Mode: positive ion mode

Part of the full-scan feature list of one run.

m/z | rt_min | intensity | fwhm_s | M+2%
182.990 | 7.89 | 1.5e1 | 6 | -
102.090 | 7.89 | 5.1e0 | 3 | -
257.237 | 7.90 | 1.2e1 | 4 | -
112.991 | 7.90 | 4.1e0 | 5 | -
639.256 | 7.91 | 2.6e1 | 3 | -
301.260 | 7.91 | 2.4e1 | 5 | -
636.253 | 7.91 | 6.1e0 | 4 | -
100.011 | 7.91 | 5.1e0 | 6 | -
111.520 | 7.92 | 1.4e1 | 3 | -
130.006 | 7.92 | 8.1e0 | 5 | -
449.276 | 7.92 | 7.1e0 | 4 | -
141.000 | 7.92 | 9.1e0 | 3 | -
157.975 | 7.93 | 4.6e0 | 2 | -
100.957 | 7.93 | 3.0e0 | 2 | -
638.256 | 7.94 | 3.0e1 | 4 | -
156.972 | 7.94 | 1.0e1 | 7 | -
679.277 | 7.94 | 7.1e0 | 5 | -
102.016 | 7.94 | 5.1e0 | 3 | -
102.036 | 7.94 | 4.1e0 | 3 | -
273.218 | 7.95 | 6.1e0 | 4 | -
124.962 | 7.95 | 5.1e0 | 5 | -
113.025 | 7.96 | 5.7e0 | 6 | -
505.293 | 7.96 | 5.1e0 | 4 | -
143.963 | 7.97 | 1.5e1 | 6 | -
241.881 | 7.98 | 9.7e0 | 5 | -
112.526 | 7.98 | 9.6e0 | 6 | -
110.021 | 7.99 | 2.9e1 | 7 | -
171.996 | 7.99 | 2.1e1 | 8 | -
156.968 | 7.99 | 1.3e1 | 6 | -
567.319 | 8.00 | 2.6e1 | 4 | -
282.925 | 8.00 | 3.0e0 | 4 | -
111.524 | 8.01 | 1.2e1 | 5 | -
182.990 | 8.01 | 1.2e1 | 4 | -
115.972 | 8.02 | 1.5e1 | 5 | -
126.965 | 8.02 | 4.1e0 | 5 | -
124.970 | 8.02 | 3.0e0 | 4 | -
159.898 | 8.02 | 2.0e0 | 5 | -
102.026 | 8.03 | 6.1e0 | 8 | -
301.263 | 8.03 | 2.0e1 | 7 | -
130.016 | 8.03 | 1.1e1 | 3 | -
